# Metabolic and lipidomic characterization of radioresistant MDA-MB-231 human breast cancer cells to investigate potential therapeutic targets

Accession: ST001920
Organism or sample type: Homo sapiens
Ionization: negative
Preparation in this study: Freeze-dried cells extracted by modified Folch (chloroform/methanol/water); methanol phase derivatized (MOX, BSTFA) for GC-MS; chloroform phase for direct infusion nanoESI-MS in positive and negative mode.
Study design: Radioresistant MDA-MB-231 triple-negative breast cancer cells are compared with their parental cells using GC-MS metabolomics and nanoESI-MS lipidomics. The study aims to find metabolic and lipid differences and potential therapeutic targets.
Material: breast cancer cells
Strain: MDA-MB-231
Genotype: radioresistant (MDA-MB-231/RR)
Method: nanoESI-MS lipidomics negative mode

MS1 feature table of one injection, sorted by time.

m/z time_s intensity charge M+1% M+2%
637.1 71 3.7e3 - - -
549.3 71 3.6e3 - - -
783.5 71 3.3e3 - - -
552.1 71 4.9e3 - - -
1066.4 71 4.1e3 - - -
1030.7 71 3.0e3 1 70 -
590.1 72 6.3e3 - - -
809.4 72 5.4e3 - - -
540.1 72 4.0e3 - - -
792.4 72 3.1e3 - - -
642.3 72 3.0e3 - - -
693.5 72 3.0e3 - - -
607.8 72 7.5e3 - - -
581.2 72 4.5e3 - - -
581.0 72 3.7e3 - - -
630.0 72 3.5e3 - - -
791.4 72 3.3e3 - - -
883.5 72 3.2e3 - - -
839.4 72 3.0e3 - - -
719.8 72 3.0e3 - - -
556.9 72 5.3e3 - - -
615.1 72 5.2e3 - - -
834.4 72 4.6e3 - - -
1039.5 72 3.5e3 - - -
804.6 72 3.4e3 - - -
865.5 72 3.4e3 - - -
624.1 72 4.0e3 - - -
832.9 72 3.9e3 - - -
888.6 72 3.8e3 - - -
623.4 72 3.4e3 - - -
1038.4 72 3.2e3 - - -
1086.1 72 3.2e3 1 78 -
1043.5 72 3.0e3 - - -
582.1 72 5.6e3 - - -
805.5 72 4.9e3 - - -
784.2 72 4.7e3 - - -
509.4 72 3.7e3 - - -
628.2 72 3.3e3 - - -
759.4 72 6.7e3 - - -
784.8 72 5.3e3 - - -
1064.0 72 4.0e3 1 98 -
1030.4 72 3.6e3 - - -
533.0 72 3.1e3 - - -
583.1 72 7.5e3 - - -
568.2 72 6.8e3 - - -
887.6 72 5.9e3 - - -
818.3 72 5.3e3 - - -
593.5 72 4.9e3 - - -
863.6 72 4.5e3 - - -
617.3 72 4.0e3 - - -
766.5 72 3.7e3 - - -
693.6 72 3.1e3 - - -
820.4 72 3.0e3 - - -
534.4 72 5.1e3 - - -
835.8 72 4.7e3 - - -
1040.6 72 4.0e3 - - -
591.1 72 3.7e3 - - -
1083.0 72 3.1e3 - - -
614.6 72 3.0e3 - - -
887.7 73 6.6e3 - - -
576.1 73 5.5e3 - - -
775.6 73 4.0e3 - - -
1060.4 73 3.6e3 1 94 -
654.5 73 3.0e3 - - -
758.0 73 4.9e3 - - -
640.2 73 4.4e3 - - -
577.0 73 4.3e3 - - -
750.6 73 4.3e3 - - -
1012.5 73 3.3e3 - - -
1028.1 73 3.2e3 - - -
1038.4 73 3.1e3 - - -
609.9 73 7.5e3 - - -
558.9 73 6.7e3 - - -
748.6 73 6.6e3 - - -
597.2 73 5.5e3 - - -
626.1 73 4.0e3 - - -
540.1 73 3.9e3 - - -
773.6 73 3.8e3 - - -
775.6 73 3.3e3 - - -
612.5 73 7.3e3 - - -
596.4 73 7.0e3 - - -
790.4 73 6.8e3 - - -
550.2 73 4.9e3 - - -
600.1 73 4.6e3 - - -
721.5 73 3.8e3 - - -
642.0 73 3.7e3 - - -
722.5 73 3.4e3 - - -
605.1 73 3.1e3 - - -
793.5 73 3.1e3 - - -
773.9 73 3.0e3 - - -
845.3 73 2.9e3 - - -
636.0 73 2.9e3 - - -
580.0 73 4.8e3 - - -
1042.5 73 3.7e3 - - -
484.2 73 3.4e3 - - -
1088.4 73 3.3e3 - - -
844.3 73 3.1e3 - - -
592.1 73 6.3e3 - - -
538.0 73 5.6e3 - - -
560.2 73 5.1e3 - - -
759.0 73 5.0e3 - - -
1064.2 73 4.4e3 - - -
819.6 73 3.7e3 - - -
888.5 73 3.1e3 - - -
595.1 73 6.5e3 - - -
749.6 73 4.2e3 - - -
1068.1 73 4.2e3 - - -
861.6 73 4.2e3 1 66 -
757.8 73 4.2e3 - - -
618.0 73 3.8e3 - - -
1070.8 73 3.2e3 - - -
1058.4 73 3.0e3 - - -
719.6 74 5.9e3 - - -
744.6 74 3.6e3 1 56 -
816.3 74 3.5e3 - - -
1059.2 74 3.4e3 - - -
776.5 74 3.2e3 1 76 -
512.2 74 2.9e3 - - -
535.9 74 7.1e3 - - -
615.5 74 5.8e3 - - -
509.1 74 4.7e3 - - -
1087.7 74 3.4e3 - - -
831.2 74 3.3e3 - - -
1012.6 74 3.2e3 - - -
811.5 74 3.2e3 - - -
1087.4 74 3.1e3 - - -
556.9 74 5.4e3 - - -
636.1 74 4.2e3 - - -
589.7 74 3.3e3 - - -
1014.7 74 3.1e3 - - -
761.4 74 5.9e3 - - -
832.4 74 4.4e3 - - -
605.8 74 3.9e3 - - -
1085.1 74 3.1e3 - - -
791.4 74 2.9e3 - - -
586.5 74 7.5e3 - - -
818.4 74 6.8e3 - - -
745.6 74 3.0e3 - - -
1042.1 74 3.2e3 - - -
1075.7 74 2.9e3 - - -
536.1 74 7.5e3 - - -
761.7 74 5.5e3 - - -
1064.7 74 4.0e3 - - -
1064.9 74 3.7e3 - - -
1068.7 74 3.7e3 1 84 -
861.5 74 3.5e3 - - -
720.5 74 3.0e3 - - -
835.6 74 4.7e3 - - -
618.1 74 4.6e3 - - -
552.1 74 4.1e3 - - -
844.5 74 3.4e3 - - -
1056.4 74 3.4e3 1 75 -
644.1 74 3.1e3 - - -
648.0 74 3.0e3 - - -
1013.7 74 2.9e3 - - -
808.7 75 6.5e3 - - -
1062.3 75 3.6e3 - - -
593.3 75 3.5e3 - - -
1042.5 75 3.2e3 - - -
607.2 75 5.5e3 - - -
593.1 75 4.5e3 - - -
613.5 75 4.5e3 - - -
633.2 75 4.3e3 - - -
722.5 75 4.1e3 - - -
816.4 75 4.0e3 - - -
774.5 75 3.6e3 - - -
816.0 75 3.2e3 - - -
637.5 75 3.0e3 - - -
632.2 75 5.4e3 - - -
556.5 75 5.0e3 - - -
836.5 75 4.3e3 1 56 -
614.6 75 4.1e3 - - -
630.7 75 3.9e3 - - -
576.4 75 3.8e3 - - -
596.9 75 3.7e3 - - -
589.3 75 3.2e3 - - -
568.2 75 7.1e3 - - -
607.8 75 6.0e3 - - -
598.1 75 4.8e3 - - -
833.9 75 4.6e3 - - -
616.9 75 4.3e3 - - -
591.4 75 3.2e3 - - -
601.0 75 3.2e3 - - -
1030.2 75 2.9e3 1 78 -
559.5 75 4.8e3 - - -
834.6 75 4.5e3 - - -
1065.4 75 4.2e3 - - -
806.3 75 4.1e3 - - -
1068.3 75 4.0e3 - - -
624.4 75 3.5e3 - - -
864.5 75 3.3e3 - - -
805.1 75 3.2e3 - - -
792.4 75 3.1e3 - - -
1055.8 75 3.0e3 - - -
611.7 75 6.3e3 - - -
539.0 75 5.9e3 - - -
721.6 75 3.5e3 - - -
1013.3 75 3.1e3 1 77 -
742.6 75 2.9e3 - - -
609.3 75 7.5e3 - - -
718.6 75 7.4e3 - - -
630.2 75 4.5e3 - - -
593.1 75 4.2e3 - - -
766.8 75 2.9e3 - - -
641.4 75 3.6e3 - - -
598.7 75 2.9e3 - - -
593.6 76 7.0e3 - - -
590.1 76 6.2e3 - - -
863.6 76 5.7e3 - - -
759.3 76 5.4e3 - - -
510.2 76 3.7e3 - - -
1061.4 76 3.4e3 - - -
1044.5 76 3.0e3 - - -
638.1 76 2.9e3 - - -
610.5 76 7.1e3 - - -
556.9 76 5.3e3 - - -
539.2 76 5.3e3 - - -
806.5 76 5.2e3 - - -
578.9 76 4.3e3 - - -
631.2 76 4.3e3 - - -
764.6 76 3.8e3 - - -
836.7 76 3.5e3 - - -
844.4 76 3.1e3 - - -
567.1 76 6.2e3 - - -
818.6 76 5.0e3 - - -
511.0 76 4.8e3 - - -
809.8 76 4.5e3 1 59 -
1087.3 76 3.1e3 - - -
559.9 76 4.9e3 - - -
633.0 76 4.5e3 - - -
581.5 76 3.4e3 - - -
601.0 76 2.9e3 - - -
559.0 76 7.0e3 - - -
568.3 76 6.3e3 1 46 -
606.5 76 5.9e3 - - -
579.7 76 3.9e3 - - -
1069.0 76 3.5e3 - - -
634.6 76 2.9e3 - - -
818.2 76 4.1e3 - - -
766.5 76 4.0e3 1 67 -
812.6 76 3.0e3 - - -
611.0 76 7.5e3 - - -
888.6 76 3.9e3 1 41 -
622.1 76 3.3e3 - - -
1040.0 76 3.3e3 - - -
846.3 76 2.9e3 - - -
636.0 76 2.9e3 - - -
835.7 76 4.8e3 - - -
750.5 76 4.3e3 1 69 -
776.6 76 3.2e3 - - -
1043.8 76 3.2e3 1 76 -
778.6 76 3.1e3 1 62 -
804.5 76 2.9e3 - - -
582.4 77 7.4e3 - - -
595.2 77 7.2e3 - - -
538.0 77 5.3e3 - - -
758.3 77 4.7e3 - - -
648.2 77 3.3e3 1 64 -
1054.5 77 3.0e3 1 87 -
833.5 77 5.3e3 - - -
836.4 77 4.6e3 1 52 -
508.8 77 3.8e3 - - -
749.6 77 3.7e3 - - -
1086.6 77 3.5e3 - - -
1060.3 77 3.2e3 1 72 -
719.6 77 4.9e3 - - -
511.0 77 4.9e3 - - -
775.6 77 4.4e3 - - -
1042.6 77 4.3e3 - - -
576.1 77 7.5e3 - - -
575.9 77 5.1e3 - - -
805.5 77 4.7e3 - - -
720.5 77 4.2e3 - - -
1040.3 77 4.2e3 - - -
604.8 77 3.5e3 - - -
592.2 77 5.9e3 - - -
632.6 77 5.1e3 - - -
721.5 77 4.1e3 - - -
1054.1 77 3.3e3 - - -
552.4 77 3.3e3 - - -
576.5 77 3.3e3 - - -
1087.6 77 3.1e3 - - -
845.4 77 2.9e3 1 73 -
627.1 77 2.9e3 - - -
582.4 77 6.9e3 - - -
599.2 77 4.0e3 - - -
864.5 77 2.9e3 - - -
588.9 77 3.7e3 - - -
887.7 78 5.3e3 - - -
1065.4 78 3.6e3 - - -
833.9 78 3.3e3 - - -
607.7 78 6.3e3 - - -
551.1 78 3.8e3 - - -
639.1 78 3.3e3 - - -
1039.5 78 3.0e3 - - -
748.6 78 7.1e3 - - -
718.6 78 6.8e3 - - -
568.0 78 6.3e3 - - -
549.9 78 4.9e3 - - -
557.7 78 3.3e3 - - -
1085.6 78 3.0e3 - - -
592.1 78 7.3e3 - - -
609.4 78 6.5e3 - - -
1066.3 78 4.8e3 - - -
566.7 78 4.1e3 - - -
559.7 78 4.0e3 - - -
1028.6 78 3.4e3 - - -
636.1 78 3.3e3 - - -
628.2 78 3.3e3 - - -
747.1 78 3.2e3 - - -
865.5 78 2.9e3 - - -
640.1 78 4.2e3 - - -
1029.3 78 3.2e3 - - -
625.7 78 2.9e3 - - -
533.3 78 2.9e3 - - -
578.2 78 7.3e3 - - -
590.1 78 5.6e3 - - -
832.0 78 4.9e3 - - -
634.3 78 3.5e3 - - -
641.4 78 3.3e3 - - -
507.0 78 3.0e3 - - -
1041.9 78 2.9e3 - - -
560.7 78 6.1e3 - - -
552.1 78 5.5e3 - - -
1038.1 78 3.8e3 - - -
746.5 78 3.5e3 - - -
1034.3 78 3.2e3 - - -
1057.5 78 2.9e3 - - -
1037.9 78 2.9e3 - - -
789.6 79 6.1e3 - - -
600.1 79 5.0e3 - - -
804.4 79 3.5e3 - - -
1062.8 79 3.4e3 - - -
605.8 79 3.2e3 - - -
1027.9 79 3.0e3 - - -
558.6 79 6.5e3 - - -
1064.0 79 4.3e3 - - -
1041.5 79 3.4e3 1 89 -
1069.9 79 3.3e3 - - -
1031.3 79 3.2e3 - - -
1060.0 79 3.2e3 - - -
533.2 79 3.1e3 - - -
1055.2 79 3.0e3 - - -
784.7 79 5.7e3 - - -
784.3 79 5.4e3 - - -
587.9 79 4.9e3 - - -
509.1 79 4.5e3 - - -
642.0 79 4.1e3 - - -
748.3 79 4.1e3 - - -
766.6 79 4.1e3 1 70 -
591.2 79 4.0e3 - - -
776.6 79 3.8e3 1 65 -
549.3 79 3.6e3 - - -
791.4 79 3.3e3 - - -
792.3 79 3.3e3 - - -
1078.9 79 3.1e3 - - -
745.6 79 2.9e3 - - -
612.6 79 6.3e3 - - -
1063.5 79 4.3e3 1 101 -
626.1 79 4.3e3 - - -
550.9 79 3.5e3 - - -
775.6 79 3.3e3 - - -
636.6 79 3.3e3 - - -
589.4 79 3.3e3 - - -
721.5 79 3.1e3 - - -
1040.8 79 4.7e3 - - -
630.3 79 4.4e3 - - -
790.4 79 6.7e3 - - -
1067.5 79 4.9e3 1 74 -
640.1 79 4.8e3 - - -
599.5 79 4.6e3 - - -
861.6 79 3.7e3 - - -
764.4 79 3.2e3 - - -
1054.9 79 3.1e3 - - -
719.3 79 3.1e3 - - -
818.5 79 5.2e3 - - -
511.2 79 4.7e3 - - -
784.4 79 4.4e3 - - -
1068.2 79 3.5e3 - - -
861.6 79 3.5e3 - - -
1036.4 79 3.2e3 - - -
633.9 79 3.1e3 - - -
1060.0 79 2.9e3 - - -
561.0 79 7.2e3 - - -
567.2 79 5.1e3 - - -
1066.8 79 5.0e3 - - -
834.5 79 4.3e3 - - -
580.9 79 4.1e3 - - -
775.5 79 3.8e3 - - -
1014.5 79 3.0e3 - - -
587.8 80 5.7e3 - - -
569.1 80 4.2e3 - - -
577.3 80 4.0e3 - - -
624.0 80 3.2e3 - - -
742.5 80 2.9e3 - - -
558.2 80 4.6e3 - - -
617.7 80 3.8e3 1 63 -
1042.8 80 3.2e3 1 102 -
535.3 80 7.1e3 - - -
835.5 80 5.5e3 - - -
